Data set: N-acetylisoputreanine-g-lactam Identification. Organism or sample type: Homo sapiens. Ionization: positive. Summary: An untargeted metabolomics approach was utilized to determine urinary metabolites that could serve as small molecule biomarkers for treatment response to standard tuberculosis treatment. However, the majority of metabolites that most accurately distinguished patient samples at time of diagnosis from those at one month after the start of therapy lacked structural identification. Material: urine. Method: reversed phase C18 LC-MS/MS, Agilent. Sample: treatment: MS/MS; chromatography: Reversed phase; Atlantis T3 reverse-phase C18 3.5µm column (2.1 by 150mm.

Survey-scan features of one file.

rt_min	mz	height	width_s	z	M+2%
27.91	152.104	3.5e3	19	-	-
27.98	144.102	3.2e3	32	-	-
28.00	117.070	4.1e3	95	-	-
28.08	117.068	3.1e3	4	-	-
28.09	183.059	3.9e3	13	-	-
28.17	183.063	3.2e3	5	-	-
28.19	205.192	4.2e3	7	-	-
28.19	145.048	3.5e3	8	-	-
28.23	144.104	3.0e3	11	-	-
28.29	107.072	6.2e3	12	-	-
28.30	163.135	2.5e4	11	1	-
28.30	89.063	3.7e3	18	-	-
28.30	152.103	3.2e3	24	-	-
28.44	219.089	4.1e3	9	-	-
28.44	144.104	3.0e3	5	-	-
28.47	388.983	3.7e3	236	-	-
28.49	144.103	3.3e3	52	-	-
28.59	183.065	3.7e3	9	-	-
28.63	122.076	5.5e3	944	-	-
28.63	145.045	3.5e3	18	-	-
28.68	152.104	3.4e3	21	-	-
28.69	100.260	1.0e4	3	-	-
28.71	128.108	6.3e3	103	-	-
28.72	101.061	3.1e3	44	-	-
28.84	100.397	3.1e3	8	-	-
28.90	211.100	1.2e4	8	1	-
28.90	105.037	3.5e3	23	-	-
28.91	233.082	1.8e4	8	1	-
28.91	149.061	9.9e3	8	-	-
28.96	212.969	4.0e3	58	-	-
28.99	183.061	4.2e3	15	-	-
29.01	117.072	3.3e3	15	-	-
29.03	228.995	3.7e3	23	-	-
29.08	100.398	3.2e3	6	-	-
29.10	163.049	3.3e3	44	-	-
29.14	117.070	3.2e3	9	-	-
29.15	136.054	3.5e3	50	-	-
29.15	100.417	3.0e3	19	-	-
29.20	145.047	3.1e3	6	-	-
29.25	163.046	3.4e3	5	-	-
